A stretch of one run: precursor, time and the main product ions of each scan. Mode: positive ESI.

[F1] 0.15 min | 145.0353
84.9599 999
102.9704 262
120.9810 128
121.9663 117
122.0194 261

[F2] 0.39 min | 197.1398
87.0442 156
110.0601 208
110.0714 310
120.0809 122
126.0221 142
127.0980 190
137.1075 370
152.0706 103
179.1294 999
197.1414 640

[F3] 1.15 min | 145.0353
84.9598 999
86.0965 63
99.0441 42
102.9703 251
120.9808 118
121.9661 55
122.0192 312

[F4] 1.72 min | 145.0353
56.9653 46
84.9598 999
99.0441 43
102.9703 252
120.9808 128
121.9661 70
122.0193 342

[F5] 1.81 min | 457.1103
70.0655 158
72.0812 97
84.0443 75
84.0809 90
85.0619 61
86.0967 150
375.3502 70
427.8612 73
457.1109 999

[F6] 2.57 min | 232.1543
55.0547 106
62.0606 171
70.0655 235
72.0811 692
84.0811 106
86.0965 698
132.1022 91
196.1332 637
214.1446 999
214.1784 49

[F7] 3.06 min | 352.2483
86.0966 385
120.0809 255
138.0913 239
164.0707 239
196.0969 760
214.1076 401
291.2057 238
316.2268 999
334.2379 989
352.2509 971

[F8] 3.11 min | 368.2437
70.0655 132
84.0810 250
86.0966 340
110.0714 122
120.0810 258
239.1183 143
290.2111 143
332.2215 999
350.2333 873
368.2468 764

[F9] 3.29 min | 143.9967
56.9653 107
70.0128 128
79.0181 958
84.9598 999
88.0232 610
102.9702 246
120.0235 66
120.9808 132
121.9662 258
122.0192 172

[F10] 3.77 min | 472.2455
124.0757 47
168.0657 57
180.1020 999
181.1057 53
303.1698 190
347.1604 276

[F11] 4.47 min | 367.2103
86.0964 36
95.0858 40
107.0856 52
119.0856 63
121.1018 36
145.1010 60
159.1166 49
285.1873 41
332.2234 67
367.2090 999

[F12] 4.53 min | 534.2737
126.0218 125
411.2228 146
429.2316 183
447.2419 790
448.2462 112
462.2659 241
463.2708 156
465.2525 999
466.2549 162
511.2558 154

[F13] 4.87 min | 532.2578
445.2244 251
463.2366 999
464.2386 140
481.2470 171

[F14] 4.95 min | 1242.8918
129.1020 42
355.2633 999
356.2639 59
373.2747 564
426.3204 200
997.2800 43
1124.8597 41
1126.4471 40

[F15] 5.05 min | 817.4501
355.2635 562
356.2665 49
373.2743 214
409.1624 999
410.1661 110

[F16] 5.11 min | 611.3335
139.0844 70
171.0562 132
283.1082 87
301.1187 999
302.1229 70
611.3339 648

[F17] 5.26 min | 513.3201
74.0019 26
95.0856 48
268.3311 31
327.1922 50
413.2366 244
431.2466 279
432.2520 34
449.2591 182
467.2688 57
513.3144 999

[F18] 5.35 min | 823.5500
220.9003 60
317.9647 61
363.8687 58
413.2679 545
414.2702 917
415.2738 193
431.2785 999
432.2812 360
440.2093 59
663.5766 74

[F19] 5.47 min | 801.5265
411.2512 999
412.2552 177
413.2666 844
414.2695 113

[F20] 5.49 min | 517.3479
429.2310 104
430.2313 61
431.2436 62
447.2441 382
448.2422 120
465.2521 244
466.2558 212
474.1076 66
499.3422 83
517.3448 999

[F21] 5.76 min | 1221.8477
435.2484 100
436.2520 85
437.2641 999
438.2682 125

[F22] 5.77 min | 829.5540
357.2783 106
383.3307 58
435.2489 48
436.2527 66
437.2638 999
438.2662 133

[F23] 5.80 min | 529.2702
136.0485 72
140.0684 504
255.2092 80
411.1985 999
412.1986 79
429.2092 934
446.2142 116
447.2191 420
452.2126 69
465.2306 116

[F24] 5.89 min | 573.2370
51.9330 51
124.9711 74
131.1200 90
140.0679 167
224.9974 72
321.3526 79
437.2643 999
438.2631 79
505.2498 141

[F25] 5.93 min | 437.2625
109.1012 96
121.1014 108
133.1010 96
135.1170 89
161.1325 121
224.8436 70
254.9348 84
325.9008 69
405.4132 70
437.2646 999

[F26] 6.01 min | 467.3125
64.9778 50
75.0264 156
85.0288 60
264.2395 44
299.1962 48
327.1931 49
383.2559 55
430.3137 67
431.3180 61
467.3139 999

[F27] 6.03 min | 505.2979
65.8933 46
81.0699 50
118.8570 47
120.0818 52
132.9212 55
302.3235 48
304.1005 59
437.2638 999
438.2674 118
505.3001 501

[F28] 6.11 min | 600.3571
84.9598 44
127.0387 72
140.0683 204
387.4175 41
551.1461 46
559.3301 176
577.3425 999
578.3482 82
595.3578 56

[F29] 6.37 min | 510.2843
87.8960 213
90.9768 999
94.0390 231
120.0805 302
224.9289 273
274.1448 398
321.2636 276
327.1951 296
380.3229 258
492.2773 361

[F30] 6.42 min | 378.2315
319.1946 105
337.2047 999
338.2079 92
355.2157 231
